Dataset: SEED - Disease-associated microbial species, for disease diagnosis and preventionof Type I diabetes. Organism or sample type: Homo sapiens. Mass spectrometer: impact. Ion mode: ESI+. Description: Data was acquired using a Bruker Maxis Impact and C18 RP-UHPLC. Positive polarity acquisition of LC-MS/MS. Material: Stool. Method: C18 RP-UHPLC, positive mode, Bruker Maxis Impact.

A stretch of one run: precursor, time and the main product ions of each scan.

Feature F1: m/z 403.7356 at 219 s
89.0594 (33), 105.0330 (84), 133.0854 (26), 149.0589 (66), 163.0753 (35), 197.0103 (41), 207.0531 (28), 215.0204 (100), 233.0719 (50), 251.0791 (37), 267.0507 (49), 277.0967 (30), 285.0611 (39), 381.1950 (36)

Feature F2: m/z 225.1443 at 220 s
95.0487 (14), 105.0325 (100), 105.0657 (4), 119.0838 (4), 149.0584 (62), 174.9834 (4), 179.0022 (5), 181.0340 (5), 197.0099 (8), 199.0449 (4), 200.0493 (4), 201.0390 (7), 215.0211 (11), 225.1405 (5)

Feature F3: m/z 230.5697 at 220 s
77.0379 (9), 95.0479 (11), 105.0329 (73), 106.0364 (7), 145.0159 (4), 149.0583 (24), 160.9899 (21), 163.0264 (8), 179.0002 (44), 180.0037 (5), 197.0106 (70), 198.0138 (8), 215.0209 (100), 216.0238 (10)

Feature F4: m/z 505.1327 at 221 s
160.9898 (8), 179.0002 (18), 181.0474 (7), 197.0105 (32), 215.0210 (51), 249.0410 (12), 267.0520 (67), 268.0550 (10), 285.0622 (100), 286.0655 (12), 295.0463 (90), 296.0497 (13), 313.0565 (77), 314.0596 (11)

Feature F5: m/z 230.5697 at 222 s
77.0379 (8), 95.0480 (11), 105.0329 (75), 106.0361 (7), 149.0582 (23), 160.9897 (21), 163.0261 (7), 179.0002 (44), 180.0038 (5), 181.0368 (5), 197.0104 (75), 198.0145 (7), 215.0209 (100), 216.0243 (10)

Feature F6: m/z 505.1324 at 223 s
160.9895 (8), 179.0001 (18), 181.0477 (10), 197.0107 (31), 215.0206 (47), 249.0416 (12), 267.0516 (65), 268.0555 (8), 285.0621 (100), 286.0658 (13), 295.0463 (88), 296.0501 (14), 313.0566 (81), 314.0592 (12)

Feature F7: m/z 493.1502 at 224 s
105.0331 (6), 123.0401 (11), 151.0368 (32), 181.0477 (12), 185.0802 (9), 233.0769 (14), 279.1325 (6), 281.1335 (30), 283.0821 (21), 285.0610 (8), 301.0930 (100), 302.0976 (13), 319.1034 (31), 491.2625 (8)

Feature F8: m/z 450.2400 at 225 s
89.0594 (7), 133.0854 (5), 177.1106 (3), 207.0523 (3), 218.0977 (3), 233.0717 (5), 251.0814 (3), 277.0945 (3), 301.0903 (3), 425.2162 (3), 447.2323 (27), 447.7336 (16), 448.2301 (6), 450.2400 (100)

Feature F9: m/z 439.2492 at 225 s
89.0589 (17), 133.0845 (13), 151.0400 (5), 177.1104 (6), 181.0473 (8), 231.0965 (21), 233.0760 (100), 234.0814 (5), 247.0846 (5), 283.0833 (5), 301.0938 (19), 319.0989 (5), 436.2373 (5), 437.2450 (28)

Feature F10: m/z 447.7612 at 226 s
89.0575 (45), 133.0843 (49), 151.0364 (31), 177.1114 (29), 207.0546 (24), 233.0747 (100), 234.0786 (40), 247.0855 (35), 251.0783 (42), 277.0923 (30), 289.0961 (29), 301.0936 (41), 425.2157 (26), 445.2321 (40)

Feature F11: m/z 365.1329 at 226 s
165.0538 (16), 181.0483 (22), 223.0937 (12), 247.0824 (13), 251.1239 (80), 293.1327 (13), 301.0960 (18), 319.0748 (30), 347.1765 (16), 349.1952 (100), 350.1999 (12), 363.1355 (13), 363.1746 (52), 365.1340 (90)

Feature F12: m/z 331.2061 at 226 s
105.0328 (8), 149.0587 (17), 150.0615 (2), 181.0504 (2), 191.0303 (2), 203.0572 (2), 229.0714 (3), 247.0828 (8), 259.1062 (2), 273.0996 (2), 283.0815 (2), 301.0915 (7), 329.1897 (6), 331.2061 (100)

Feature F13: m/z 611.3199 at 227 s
89.0592 (3), 133.0855 (3), 301.0945 (2), 305.1534 (2), 349.1812 (2), 367.2057 (3), 393.2043 (2), 437.2320 (3), 481.2606 (2), 608.3107 (41), 608.8132 (24), 609.3141 (14), 609.8177 (3), 611.3199 (100)

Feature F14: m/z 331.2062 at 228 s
105.0328 (9), 149.0583 (37), 150.0616 (4), 181.0465 (5), 209.0704 (5), 215.0225 (4), 217.0738 (4), 229.0748 (5), 247.0834 (13), 257.1025 (6), 273.0978 (4), 301.0950 (13), 329.1924 (5), 331.2065 (100)

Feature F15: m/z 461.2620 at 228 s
89.0588 (49), 124.0833 (17), 133.0848 (64), 149.0594 (17), 177.1118 (28), 204.0422 (27), 233.0784 (75), 234.0823 (19), 249.1464 (16), 251.1600 (100), 261.1059 (24), 279.0914 (28), 301.0931 (23), 399.0668 (21)

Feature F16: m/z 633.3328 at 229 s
89.0591 (2), 133.0849 (2), 323.1450 (4), 343.1616 (9), 344.1705 (22), 345.1734 (2), 437.2329 (2), 469.2505 (5), 512.2353 (4), 630.3246 (35), 630.8259 (21), 631.3286 (10), 631.8273 (3), 633.3329 (100)

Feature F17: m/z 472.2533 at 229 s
89.0588 (12), 133.0851 (12), 180.0986 (9), 233.0746 (21), 261.1071 (14), 265.1393 (9), 275.0764 (12), 345.1764 (18), 429.0818 (11), 447.0902 (36), 469.2457 (31), 469.7461 (10), 470.2679 (10), 472.2544 (100)

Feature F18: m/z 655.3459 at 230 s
89.0587 (2), 133.0847 (2), 337.1008 (3), 338.1059 (3), 349.1839 (1), 393.2055 (1), 437.2325 (2), 481.2589 (1), 630.3229 (1), 652.3372 (30), 652.8392 (20), 653.3398 (10), 653.8391 (3), 655.3458 (100)

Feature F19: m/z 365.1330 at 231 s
105.0326 (9), 167.0661 (9), 179.0013 (11), 197.0101 (17), 209.0695 (9), 215.0209 (29), 251.1226 (100), 252.1252 (9), 293.1316 (14), 309.1648 (12), 321.0134 (9), 349.1948 (30), 363.1737 (24), 365.1337 (49)

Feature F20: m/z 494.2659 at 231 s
89.0570 (5), 133.0843 (5), 144.0748 (2), 161.0573 (2), 166.0880 (2), 177.1100 (4), 233.0710 (2), 267.1552 (2), 311.0807 (2), 491.2575 (14), 491.7571 (6), 492.2543 (5), 492.7601 (1), 494.2659 (100)

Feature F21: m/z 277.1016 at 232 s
98.9750 (13), 137.0945 (15), 157.0175 (10), 158.9256 (13), 173.0472 (13), 175.0272 (18), 191.0594 (23), 207.0311 (17), 209.0684 (40), 211.0731 (23), 225.0424 (16), 234.9500 (58), 252.9588 (20), 277.1025 (100)

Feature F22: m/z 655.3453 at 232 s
89.0586 (4), 133.0840 (6), 177.1101 (2), 305.1545 (2), 311.0808 (2), 337.1003 (6), 338.1049 (4), 437.2312 (3), 481.2544 (2), 652.3374 (31), 652.8376 (19), 653.3401 (10), 653.8443 (3), 655.3453 (100)

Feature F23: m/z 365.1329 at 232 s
105.0333 (12), 191.0600 (14), 197.0107 (23), 209.0692 (14), 215.0200 (27), 225.0409 (15), 251.1245 (79), 293.1348 (14), 309.1634 (11), 335.1794 (11), 347.1751 (14), 349.1971 (51), 363.1745 (38), 365.1352 (100)

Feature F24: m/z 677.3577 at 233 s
89.0582 (1), 133.0848 (3), 337.1005 (2), 349.1793 (2), 365.1334 (4), 393.2037 (2), 437.2297 (1), 481.2556 (2), 525.2829 (1), 674.3488 (31), 674.8499 (20), 675.3531 (10), 675.8540 (3), 677.3580 (100)

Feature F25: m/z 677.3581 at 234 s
89.0585 (3), 133.0847 (4), 177.1104 (2), 261.1300 (2), 337.1009 (4), 365.1337 (5), 393.2039 (2), 437.2303 (3), 481.2561 (3), 674.3491 (32), 674.8510 (23), 675.3516 (11), 675.8532 (4), 677.3582 (100)

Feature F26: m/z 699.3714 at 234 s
89.0586 (3), 133.0847 (4), 177.1111 (1), 305.1557 (2), 349.1802 (2), 393.2065 (2), 437.2321 (2), 481.2578 (3), 525.2844 (2), 696.3629 (31), 696.8641 (22), 697.3644 (10), 697.8644 (4), 699.3714 (100)

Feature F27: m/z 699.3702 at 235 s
89.0580 (3), 133.0848 (4), 177.1105 (1), 305.1537 (2), 349.1801 (2), 393.2050 (2), 437.2319 (3), 481.2563 (3), 525.2842 (2), 696.3619 (32), 696.8651 (22), 697.3649 (11), 697.8659 (3), 699.3708 (100)

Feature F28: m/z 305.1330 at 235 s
136.0740 (5), 137.0560 (3), 162.0887 (3), 179.0004 (5), 180.0997 (6), 197.0089 (4), 215.0221 (11), 235.0843 (3), 259.0841 (3), 288.1910 (4), 303.1206 (4), 303.1627 (3), 303.2019 (5), 305.1343 (100)

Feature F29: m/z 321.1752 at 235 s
83.0848 (22), 108.0790 (87), 109.0814 (9), 126.0902 (45), 136.0736 (88), 150.0900 (100), 168.1007 (75), 178.0845 (38), 196.0939 (33), 233.1643 (12), 259.0822 (19), 261.1585 (11), 277.0918 (20), 319.1490 (47)

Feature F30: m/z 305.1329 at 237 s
119.0835 (3), 178.9998 (4), 180.0993 (7), 197.0114 (6), 215.0210 (6), 217.0737 (3), 241.0761 (5), 259.0824 (10), 262.1811 (3), 277.0926 (8), 303.1211 (4), 303.1495 (3), 303.2004 (4), 305.1330 (100)
